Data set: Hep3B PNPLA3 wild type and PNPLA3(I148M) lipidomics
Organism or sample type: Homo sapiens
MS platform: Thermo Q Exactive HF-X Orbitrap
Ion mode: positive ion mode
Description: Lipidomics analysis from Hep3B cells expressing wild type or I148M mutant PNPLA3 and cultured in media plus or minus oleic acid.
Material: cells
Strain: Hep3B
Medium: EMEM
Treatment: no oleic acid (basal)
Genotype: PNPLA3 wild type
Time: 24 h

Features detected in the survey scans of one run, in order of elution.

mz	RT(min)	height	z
839.5991	19.80	1.7e6	-
854.0014	19.80	1.5e6	-
847.8514	19.80	1.4e6	-
1751.5022	19.80	1.3e6	1
952.7998	19.80	1.3e6	-
814.9005	19.80	9.7e5	-
840.5900	19.80	9.3e5	-
828.6646	19.80	8.2e5	-
880.3516	19.80	7.5e5	-
681.5953	19.80	7.0e5	-
850.7673	19.81	2.5e6	-
1267.1591	19.81	2.3e6	1
227.0701	19.81	1.1e6	-
282.2787	19.81	1.0e6	-
1706.4404	19.81	9.3e5	1
302.7922	19.81	8.1e5	-
1024.8316	19.83	4.1e6	1
875.7088	19.83	3.1e6	1
903.7840	19.83	3.0e6	1
1250.1353	19.83	2.9e6	1
1471.0366	19.83	1.4e6	-
891.6829	19.83	1.3e6	-
1461.0502	19.83	1.2e6	1
597.4870	19.83	1.0e6	-
1419.0059	19.83	8.3e5	-
239.1485	19.83	7.5e5	-
743.6759	19.83	5.9e5	-
868.6869	19.84	2.8e6	1
1611.4437	19.84	8.1e5	-
271.1512	19.84	8.0e5	-
1456.0201	19.84	6.6e5	-
615.4869	19.86	7.6e5	-
788.6796	19.87	1.1e6	-
838.7840	19.87	5.9e5	-
867.6835	19.89	4.9e6	-
723.6007	19.89	4.3e6	-
893.6987	19.89	3.7e6	1
889.7258	19.89	1.7e6	1
874.7280	19.89	1.6e6	-
704.6292	19.89	1.4e6	-
955.8142	19.89	1.1e6	-
537.4875	19.89	9.1e5	-
352.2453	19.89	8.9e5	-
855.7427	19.89	8.5e5	-
905.6973	19.89	7.8e5	-
275.2769	19.89	5.8e5	-
928.7950	19.90	3.2e6	1
599.5029	19.90	1.9e6	-
759.6722	19.90	1.6e6	1
700.6059	19.90	1.4e6	-
964.9090	19.90	1.1e6	-
730.6614	19.90	1.1e6	-
915.7409	19.90	9.7e5	-
217.1044	19.90	9.6e5	-
537.5348	19.90	9.2e5	-
829.7256	19.90	9.1e5	-
725.6073	19.90	5.5e5	-
1449.0515	19.92	5.4e6	1
726.6925	19.92	1.5e6	-
1406.0112	19.92	1.5e6	1
960.8010	19.92	1.4e6	1
968.8827	19.92	1.3e6	-
761.5869	19.92	9.8e5	-
1729.5107	19.92	9.4e5	-
1027.9106	19.92	9.2e5	1
546.2849	19.92	6.4e5	-
1409.0179	19.92	6.1e5	-
953.7556	19.93	4.2e6	1
916.7929	19.93	2.6e6	-
1004.8274	19.93	1.0e6	-
986.8839	19.93	9.3e5	-
1708.4522	19.93	8.2e5	-
512.3002	19.93	7.7e5	-
752.7119	19.93	5.6e5	-
855.6832	19.95	4.0e6	1
1765.5201	19.95	2.0e6	1
1637.4595	19.95	1.8e6	-
969.7303	19.95	1.4e6	1
1397.0209	19.95	1.4e6	1
584.4726	19.95	1.1e6	-
246.1009	19.95	9.1e5	-
865.2832	19.95	8.4e5	-
659.5132	19.95	5.6e5	-
589.5184	19.96	4.7e6	1
1663.4738	19.96	3.1e6	1
1678.4918	19.96	2.8e6	1
1778.5246	19.96	1.5e6	-
1657.4348	19.96	1.3e6	-
827.7512	19.96	1.3e6	-
841.8451	19.96	1.1e6	-
713.6547	19.96	9.6e5	-
639.5818	19.96	9.0e5	-
701.6549	19.96	8.1e5	-
208.6850	19.96	5.6e5	-
561.4870	19.98	5.4e6	1
1625.4593	19.98	5.3e6	1
943.7146	19.98	4.7e6	1
665.5978	19.98	4.3e6	-
890.7783	19.98	3.8e6	1
1651.4738	19.98	3.8e6	1
978.8117	19.98	3.2e6	1
815.7825	19.98	2.9e6	1
718.6458	19.98	2.5e6	1
1739.5065	19.98	2.4e6	1
683.6563	19.98	1.7e6	-
649.5185	19.98	1.7e6	-
1720.4522	19.98	1.4e6	-
1751.5075	19.98	1.2e6	1
703.6546	19.98	9.7e5	-
644.4938	19.98	9.4e5	-
230.6921	19.98	8.9e5	-
204.0976	19.98	8.9e5	-
523.4716	19.99	6.8e6	1
509.4562	19.99	4.6e6	1
1713.4902	19.99	3.8e6	1
1599.4464	19.99	3.3e6	1
829.6670	19.99	3.0e6	1
1638.4628	19.99	2.1e6	1
1803.5315	19.99	1.6e6	1
802.0602	19.99	1.4e6	-
1574.4317	19.99	1.2e6	-
914.6508	19.99	1.2e6	-
1631.4173	19.99	1.2e6	-
679.6343	19.99	9.8e5	-
915.6408	19.99	8.8e5	-
452.3938	19.99	8.8e5	-
1432.0245	19.99	8.5e5	-
205.0746	19.99	6.2e5	-
537.4876	20.01	5.1e6	1
864.7635	20.01	4.1e6	1
787.6778	20.01	3.3e6	1
623.5030	20.01	2.4e6	1
1687.4726	20.01	2.4e6	1
1777.5194	20.01	1.4e6	-
815.4983	20.01	8.7e5	-
1694.4393	20.01	8.5e5	1
246.2425	20.01	8.5e5	-
761.5867	20.01	6.1e5	-
239.1485	20.01	6.0e5	-
1642.4168	20.01	5.6e5	-
551.5030	20.02	6.4e6	1
917.6988	20.02	4.4e6	1
962.8156	20.02	3.2e6	1
953.8005	20.02	1.9e6	1
839.7504	20.02	8.6e5	-
1476.0696	20.04	2.0e6	1
943.8128	20.04	7.1e5	-
891.7400	20.05	3.3e6	1
587.5027	20.05	1.4e6	-
841.6691	20.05	9.1e5	-
602.5215	20.05	6.1e5	-
916.7479	20.05	5.8e5	-
865.7251	20.07	7.0e6	1
825.6939	20.07	2.9e6	1
881.6992	20.07	2.0e6	1
746.5624	20.07	9.2e5	-
724.6042	20.08	2.0e6	1
917.7980	20.08	1.2e6	-
1006.8445	20.08	1.1e6	1
211.1324	20.08	6.4e5	-
988.8330	20.08	6.3e5	-
714.6585	20.08	6.1e5	-
955.7699	20.10	3.7e6	1
746.6582	20.10	3.4e6	-
971.7440	20.10	1.4e6	1
669.6249	20.10	9.2e5	-
716.5506	20.10	8.2e5	-
271.1512	20.10	7.8e5	-
1445.0194	20.10	7.0e5	-
723.5098	20.10	6.3e5	-
717.6131	20.11	1.1e6	-
504.0407	20.11	9.4e5	-
829.7178	20.11	8.2e5	-
234.0968	20.11	7.9e5	-
945.7295	20.13	5.9e6	1
980.8256	20.13	3.7e6	1
369.3512	20.13	3.5e6	-
758.6442	20.13	2.2e6	-
907.7727	20.13	1.5e6	1
966.8449	20.13	1.4e6	-
925.6955	20.13	1.4e6	-
843.6820	20.13	1.2e6	-
1768.5377	20.13	1.1e6	-
965.8265	20.13	8.4e5	-
653.5485	20.13	6.0e5	-
919.7140	20.14	6.7e6	1
1831.5679	20.14	2.0e6	1
939.8097	20.14	1.8e6	-
725.6871	20.14	1.5e6	-
438.3780	20.14	1.3e6	-
628.4989	20.14	1.2e6	-
1005.8536	20.14	1.1e6	-
672.5252	20.14	7.8e5	-
1779.5381	20.16	3.9e6	1
625.5183	20.16	3.7e6	1
1805.5521	20.16	3.3e6	1
798.7441	20.16	2.6e6	-
940.8295	20.16	2.3e6	-
907.7231	20.16	1.5e6	-
419.3150	20.16	1.5e6	-
384.3254	20.16	1.2e6	-
599.5025	20.17	3.6e6	-
1026.8466	20.17	3.3e6	-
1754.5271	20.17	1.9e6	-
930.8105	20.18	4.0e6	1
1691.5000	20.18	2.4e6	1
896.7177	20.18	2.0e6	-
1703.5063	20.20	5.3e6	1
874.8844	20.20	4.9e6	-
856.8095	20.20	4.3e6	-
882.3951	20.20	2.8e6	-
885.8244	20.20	2.2e6	-
218.6923	20.20	1.8e6	-
841.5864	20.23	6.4e6	-
856.0452	20.23	6.4e6	-
815.8966	20.23	4.2e6	-
842.5777	20.23	3.7e6	-
857.0602	20.23	3.5e6	-
831.7394	20.23	2.4e6	-
848.3088	20.23	2.3e6	3
212.4395	20.23	2.3e6	-
302.7893	20.23	2.2e6	-
212.1883	20.24	2.6e6	-
212.4446	20.24	1.6e6	-
1658.4406	20.26	7.0e6	1
1632.4296	20.26	4.2e6	1
212.1939	20.26	2.4e6	-
208.9007	20.26	1.7e6	-
205.9357	20.26	1.7e6	-
853.7702	20.26	1.6e6	-
843.6843	20.27	3.1e6	1
205.6901	20.27	2.5e6	-
205.6846	20.27	2.3e6	-
823.1784	20.27	2.2e6	-
205.9405	20.27	1.8e6	-
802.6969	20.29	6.7e6	-
910.7852	20.29	4.4e6	-
521.4560	20.29	1.9e6	-
214.3864	20.30	4.9e6	-
1660.4488	20.30	2.7e6	-
495.4400	20.30	2.0e6	-
1684.4611	20.32	3.7e6	1
857.7588	20.32	3.1e6	1
879.7848	20.32	2.9e6	-
867.2705	20.32	2.5e6	1
313.3209	20.32	1.9e6	-
1729.5222	20.32	1.8e6	-
218.6979	20.32	1.3e6	-
930.8083	20.33	5.3e6	1
882.3976	20.33	2.4e6	1
1736.4956	20.33	2.0e6	1
218.6922	20.33	1.6e6	-
717.6131	20.33	1.5e6	-
895.7145	20.35	5.2e6	1
1755.5387	20.35	2.2e6	-
1781.5554	20.35	1.8e6	1
556.4414	20.35	1.2e6	-
964.8312	20.36	5.6e6	1
1710.4738	20.36	3.2e6	1
707.6056	20.36	1.3e6	-
904.7952	20.38	6.5e6	1
869.6990	20.38	4.7e6	1
1667.5061	20.38	3.7e6	1
718.6457	20.38	2.8e6	-
1641.4922	20.38	2.3e6	1
724.6040	20.38	1.8e6	-
683.6562	20.38	1.6e6	-
1002.8484	20.39	5.7e6	1
1695.5295	20.39	3.0e6	-
947.7405	20.39	1.4e6	-
246.1010	20.39	1.0e6	-
1784.5710	20.41	3.6e6	1
627.5342	20.41	2.8e6	1
729.6568	20.41	1.9e6	-
892.9540	20.41	1.4e6	-
1699.4836	20.41	1.3e6	-
1672.4580	20.41	1.2e6	-
1005.8569	20.41	1.2e6	-
352.2455	20.41	9.3e5	-
956.8248	20.42	4.1e6	1
921.7291	20.42	3.5e6	1
815.7067	20.42	2.6e6	-
565.5174	20.42	2.1e6	-
835.7561	20.42	1.6e6	-
982.8431	20.42	1.4e6	-
225.1958	20.42	8.8e5	-
760.6711	20.42	7.1e5	-
1759.5615	20.44	4.4e6	1
909.7284	20.44	2.4e6	1
990.8488	20.44	2.0e6	-
883.7730	20.44	1.3e6	-
419.3149	20.44	1.1e6	-
1745.5515	20.45	5.1e6	1
944.8254	20.45	3.6e6	1
1771.5648	20.45	3.5e6	1
1054.8789	20.45	1.3e6	-
1724.4921	20.45	1.2e6	-
679.6352	20.45	9.4e5	-
204.0975	20.45	7.5e5	-
1693.5228	20.47	4.4e6	1
870.2371	20.47	3.2e6	-
617.5497	20.47	2.2e6	-
1739.5121	20.47	2.2e6	-
700.6062	20.47	2.0e6	-
881.1102	20.47	1.4e6	-
901.8574	20.47	1.2e6	-
438.3782	20.47	1.2e6	-
628.4992	20.47	9.2e5	-
1700.4824	20.47	8.0e5	-
408.3674	20.47	7.2e5	-
883.7142	20.48	6.9e6	1
863.8867	20.48	3.9e6	-
1712.4909	20.48	3.7e6	1
855.4282	20.48	3.3e6	-
1029.8663	20.48	2.6e6	-
668.6159	20.48	2.4e6	1
684.6113	20.48	2.4e6	-
614.4830	20.48	2.0e6	-
215.6921	20.48	1.9e6	-
1696.5333	20.48	1.6e6	-
704.6295	20.48	1.4e6	-
215.6982	20.48	1.3e6	-
215.9432	20.48	1.1e6	-
1750.5098	20.48	9.5e5	1
591.5342	20.50	5.0e6	1
1686.4755	20.50	3.1e6	1
1028.8637	20.50	2.5e6	-
863.2519	20.50	1.4e6	-
512.2998	20.50	8.9e5	-
290.2685	20.50	8.6e5	-
713.6547	20.50	8.0e5	-
892.7940	20.51	7.0e6	1
843.8893	20.51	3.7e6	-
829.7402	20.51	3.7e6	-
830.7304	20.51	2.2e6	-
844.9062	20.51	2.2e6	-
209.1940	20.51	1.3e6	-
991.8497	20.51	1.2e6	-
209.1887	20.51	1.1e6	-
282.2788	20.51	1.0e6	-
209.4398	20.51	1.0e6	-
857.6987	20.53	4.2e6	1
1660.4627	20.53	2.7e6	1
1773.5746	20.53	2.6e6	-
1770.5565	20.53	1.7e6	-
600.4678	20.53	1.3e6	-
732.5488	20.53	1.0e6	-
584.4735	20.53	8.5e5	-
552.5063	20.54	6.0e6	1
663.4537	20.54	2.5e6	-
760.5828	20.54	1.7e6	-
963.9060	20.54	1.7e6	-
565.5660	20.54	1.3e6	-
905.7565	20.56	4.9e6	-
565.5182	20.56	4.8e6	1
929.7582	20.56	2.6e6	1
867.7861	20.56	1.6e6	-
663.6394	20.56	1.0e6	-
615.5340	20.56	9.6e5	-
948.8978	20.56	9.4e5	-
1797.5845	20.57	1.8e6	1
919.7704	20.57	1.5e6	-
1034.8738	20.57	1.4e6	-
922.7342	20.57	1.4e6	-
217.1043	20.57	1.1e6	-
894.7600	20.59	4.6e6	-
983.8036	20.59	4.4e6	1
723.6007	20.59	3.8e6	-
679.5659	20.59	1.9e6	1
1810.5836	20.59	1.8e6	-
999.7759	20.59	1.4e6	1
1835.5998	20.59	1.3e6	1
504.0405	20.59	8.9e5	-
468.3894	20.59	8.9e5	-
669.6247	20.59	8.5e5	-
1850.6204	20.59	7.1e5	-
745.6562	20.60	6.2e6	-
973.7612	20.60	6.1e6	1
1006.8652	20.60	4.2e6	1
1823.5989	20.60	2.3e6	1
666.6581	20.60	2.0e6	-
944.2924	20.60	2.0e6	1
961.4844	20.60	1.9e6	-
1887.6349	20.60	1.9e6	1
725.6878	20.60	1.7e6	-
962.5033	20.60	1.4e6	-
994.8751	20.60	1.4e6	-
910.7334	20.60	1.1e6	-
238.2036	20.60	9.7e5	-
391.2836	20.60	6.5e5	-
653.5497	20.62	3.6e6	1
935.8039	20.62	2.0e6	1
666.6008	20.62	2.0e6	-
1861.6170	20.62	1.7e6	1
730.6615	20.62	1.3e6	-
680.4806	20.62	9.8e5	-
947.7445	20.63	3.5e6	1
394.3524	20.63	7.8e5	-
1837.6117	20.65	2.0e6	1
1600.4035	20.66	6.9e6	-
